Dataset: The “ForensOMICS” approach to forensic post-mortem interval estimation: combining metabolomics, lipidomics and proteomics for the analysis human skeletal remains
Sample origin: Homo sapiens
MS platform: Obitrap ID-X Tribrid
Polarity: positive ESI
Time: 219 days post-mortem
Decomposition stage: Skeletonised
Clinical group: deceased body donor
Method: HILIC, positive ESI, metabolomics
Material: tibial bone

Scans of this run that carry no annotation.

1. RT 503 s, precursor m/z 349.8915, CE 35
74.014, 34; 90.976, 100; 152.189, 25; 169.927, 33

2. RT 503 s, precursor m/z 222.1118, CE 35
56.015, 62; 58.065, 100; 69.981, 63; 78.034, 55; 96.054, 63; 115.017, 63; 119.049, 87; 156.801, 67; 222.111, 87

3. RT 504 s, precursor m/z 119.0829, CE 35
58.065, 66; 59.068, 100; 59.073, 44; 60.076, 68

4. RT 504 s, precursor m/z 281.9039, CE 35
60.942, 53; 90.976, 100; 111.007, 63; 166.200, 58; 190.997, 64

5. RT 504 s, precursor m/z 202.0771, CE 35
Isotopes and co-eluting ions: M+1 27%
58.065, 5; 84.080, 3; 123.879, 3; 144.101, 100; 188.907, 4; 202.077, 97

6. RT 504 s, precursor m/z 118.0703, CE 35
58.065, 100; 59.073, 60

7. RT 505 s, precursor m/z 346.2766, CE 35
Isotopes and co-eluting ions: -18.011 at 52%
72.902, 37; 75.026, 90; 93.036, 100; 183.956, 35; 251.118, 37; 291.005, 33; 304.230, 97

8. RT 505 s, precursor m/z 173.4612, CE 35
61.811, 17; 65.403, 23; 125.380, 20; 173.461, 100

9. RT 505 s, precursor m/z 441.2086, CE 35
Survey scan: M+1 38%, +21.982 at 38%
68.976, 8; 70.065, 100; 85.103, 9; 119.932, 9; 131.903, 9; 152.818, 10; 164.957, 9; 243.144, 13; 296.123, 66; 349.152, 11; 352.375, 10; 367.161, 36

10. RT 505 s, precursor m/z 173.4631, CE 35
58.441, 31; 63.870, 33; 75.705, 30; 80.798, 38; 86.689, 33; 94.961, 29; 95.485, 33; 96.620, 32; 113.748, 29; 121.520, 28; 173.461, 100

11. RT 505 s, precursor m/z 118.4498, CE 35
58.065, 100; 59.073, 75

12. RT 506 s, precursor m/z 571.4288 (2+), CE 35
118.197, 9; 125.716, 11; 126.804, 11; 128.693, 10; 132.960, 11; 133.085, 31; 135.995, 12; 137.728, 13; 140.068, 18; 147.101, 12; 151.023, 12; 153.795, 13; 155.170, 12; 155.514, 12; 173.458, 100; 173.467, 28; 177.111, 18; 263.343, 19; 312.964, 14; 415.398, 16; 495.477, 16

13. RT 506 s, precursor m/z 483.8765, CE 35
89.059, 100; 92.013, 59; 101.017, 54; 165.067, 53; 175.885, 46; 212.782, 58; 257.715, 60; 278.003, 54; 329.897, 54

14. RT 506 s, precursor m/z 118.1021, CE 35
58.065, 100; 59.073, 58

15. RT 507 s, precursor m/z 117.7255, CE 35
58.065, 100; 59.073, 54

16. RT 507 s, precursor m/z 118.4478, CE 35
58.065, 100; 59.073, 68

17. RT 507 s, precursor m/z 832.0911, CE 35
89.059, 36; 99.880, 39; 100.008, 41; 100.993, 41; 115.882, 48; 117.968, 49; 133.085, 47; 324.264, 80; 388.390, 73; 482.470, 74; 523.532, 87; 664.175, 100; 749.966, 85; 817.514, 77

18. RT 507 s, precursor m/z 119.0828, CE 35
58.065, 76; 59.068, 100; 59.073, 45; 60.076, 67

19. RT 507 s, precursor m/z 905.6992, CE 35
111.115, 56; 112.840, 55; 143.104, 77; 152.035, 66; 197.223, 95; 216.222, 77; 221.032, 76; 263.307, 100; 293.691, 87; 391.266, 88

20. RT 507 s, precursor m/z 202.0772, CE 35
97.008, 3; 102.091, 5; 144.101, 10; 198.122, 3; 202.077, 100

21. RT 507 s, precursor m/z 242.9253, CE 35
65.933, 100; 86.036, 80; 93.862, 84; 103.962, 94; 107.057, 84; 150.129, 97; 203.802, 92

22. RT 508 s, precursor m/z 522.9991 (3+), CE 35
133.085, 76; 142.053, 47; 145.671, 46; 147.345, 50; 147.355, 60; 147.364, 75; 147.374, 39; 147.383, 39; 147.392, 43; 155.112, 44; 173.458, 100; 173.465, 67; 177.112, 47; 222.218, 52; 296.187, 49; 312.827, 53; 405.489, 70

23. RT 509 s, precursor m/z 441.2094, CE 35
70.065, 100; 86.052, 30; 108.976, 27; 140.068, 35; 150.875, 30; 215.208, 38; 296.124, 87; 367.163, 35

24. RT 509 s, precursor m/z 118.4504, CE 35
58.065, 100; 59.073, 76

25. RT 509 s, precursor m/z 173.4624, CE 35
64.042, 79; 72.929, 88; 91.902, 96; 109.122, 100; 113.868, 82

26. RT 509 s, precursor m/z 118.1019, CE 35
58.065, 100; 59.073, 38

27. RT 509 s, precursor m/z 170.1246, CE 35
54.007, 41; 54.056, 48; 58.065, 87; 59.073, 52; 113.059, 49; 118.041, 100; 119.049, 51; 165.185, 50

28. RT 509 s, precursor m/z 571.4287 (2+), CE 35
115.782, 25; 133.085, 100; 135.061, 38; 136.249, 33; 147.329, 31; 147.339, 45; 147.348, 66; 147.358, 83; 147.368, 42; 147.378, 54; 147.387, 31; 150.614, 35; 151.910, 32; 152.742, 43; 163.292, 38; 168.394, 36; 173.463, 66; 177.111, 64; 200.014, 35; 209.393, 43; 311.668, 43

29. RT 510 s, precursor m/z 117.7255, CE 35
58.065, 100; 59.073, 75; 72.080, 5

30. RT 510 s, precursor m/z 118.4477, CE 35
58.065, 100; 59.073, 71

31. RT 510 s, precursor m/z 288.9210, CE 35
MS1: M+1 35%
57.070, 76; 72.948, 30; 90.976, 100; 124.994, 34; 171.137, 95; 220.934, 41; 280.147, 34

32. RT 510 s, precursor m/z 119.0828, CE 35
52.050, 2; 54.037, 2; 58.065, 79; 59.068, 100; 59.073, 49; 60.076, 68

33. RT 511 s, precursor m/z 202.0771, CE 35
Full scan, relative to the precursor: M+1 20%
107.991, 3; 132.943, 4; 144.101, 6; 159.110, 3; 160.031, 3; 190.800, 3; 202.077, 100

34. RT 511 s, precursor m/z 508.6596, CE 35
73.028, 53; 87.075, 29; 89.059, 93; 133.085, 100; 174.111, 31; 177.111, 44; 244.018, 30; 343.732, 39

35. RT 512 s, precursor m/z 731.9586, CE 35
85.883, 23; 89.060, 100; 133.086, 46; 177.112, 28; 178.084, 26; 241.196, 27; 393.084, 26; 612.651, 29; 714.418, 28; 715.321, 26

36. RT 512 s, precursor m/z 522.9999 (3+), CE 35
133.085, 47; 144.798, 35; 149.474, 37; 153.321, 41; 153.446, 34; 156.485, 33; 173.464, 100; 241.613, 45; 360.854, 44; 447.664, 43; 645.678, 50; 669.428, 50; 753.579, 53; 1133.703, 61; 1234.145, 61

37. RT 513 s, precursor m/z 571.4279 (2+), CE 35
108.105, 18; 109.607, 15; 109.791, 16; 116.527, 19; 125.292, 20; 128.678, 22; 129.486, 20; 133.085, 86; 173.455, 56; 173.464, 100; 177.498, 27; 240.628, 25; 362.117, 28; 413.004, 31; 534.404, 31; 629.621, 27; 653.709, 29; 1040.473, 30

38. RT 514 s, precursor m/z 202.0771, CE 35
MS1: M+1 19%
78.912, 4; 84.081, 4; 103.957, 3; 154.923, 3; 202.077, 100

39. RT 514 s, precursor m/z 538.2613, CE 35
79.101, 31; 89.059, 100; 133.085, 67; 296.123, 53; 311.335, 40; 367.160, 69; 406.958, 33; 424.183, 61; 469.147, 47

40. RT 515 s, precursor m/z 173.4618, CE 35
50.416, 56; 51.258, 53; 53.219, 56; 53.757, 49; 61.284, 49; 64.875, 53; 66.765, 55; 67.112, 60; 71.564, 52; 76.321, 49; 82.065, 59; 106.053, 58; 111.347, 58; 137.844, 57; 173.462, 100

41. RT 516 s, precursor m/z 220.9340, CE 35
57.545, 39; 78.658, 36; 90.976, 61; 106.417, 39; 147.337, 43; 147.346, 53; 147.355, 86; 147.365, 100; 147.373, 62; 170.317, 38; 173.457, 48; 173.464, 55; 188.965, 42

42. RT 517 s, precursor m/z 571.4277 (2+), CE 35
109.008, 15; 124.861, 15; 133.085, 40; 149.977, 22; 158.418, 19; 171.148, 20; 173.463, 100; 214.146, 22; 289.804, 19; 375.659, 23; 511.596, 23; 763.278, 22

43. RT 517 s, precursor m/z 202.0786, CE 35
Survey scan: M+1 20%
54.948, 3; 62.060, 3; 86.096, 4; 102.091, 4; 124.844, 4; 202.077, 100

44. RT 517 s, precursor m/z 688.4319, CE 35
89.059, 100; 108.127, 60; 120.145, 62; 133.085, 73; 181.228, 54; 280.702, 57

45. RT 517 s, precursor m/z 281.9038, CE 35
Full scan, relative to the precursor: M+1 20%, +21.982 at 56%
75.053, 86; 90.976, 100; 93.872, 81; 107.084, 83; 186.867, 87; 218.820, 85; 280.017, 85

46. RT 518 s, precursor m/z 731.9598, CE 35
82.902, 21; 87.044, 27; 89.060, 100; 112.083, 26; 133.086, 51; 178.033, 23; 221.139, 28; 329.757, 29; 342.767, 25; 414.072, 26; 495.461, 25

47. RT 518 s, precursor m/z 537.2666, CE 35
89.059, 100; 160.875, 44; 249.156, 47; 282.278, 91

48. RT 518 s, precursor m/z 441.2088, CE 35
70.065, 34; 71.577, 22; 82.312, 22; 98.571, 25; 120.240, 21; 121.769, 20; 130.424, 27; 132.348, 22; 169.872, 24; 173.456, 96; 173.466, 100; 186.001, 26

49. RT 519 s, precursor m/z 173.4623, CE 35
51.830, 49; 87.496, 43; 89.900, 47; 97.408, 46; 129.745, 47; 136.778, 41; 151.315, 38; 155.528, 52; 156.467, 48; 173.465, 100

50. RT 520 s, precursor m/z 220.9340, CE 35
62.174, 49; 62.302, 46; 81.035, 41; 83.460, 46; 90.976, 67; 97.636, 40; 147.340, 60; 147.350, 69; 147.359, 100; 147.368, 47; 147.387, 44; 173.458, 92; 173.466, 61; 213.139, 44

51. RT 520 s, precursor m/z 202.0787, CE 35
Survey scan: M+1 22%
90.063, 3; 168.842, 3; 202.077, 100
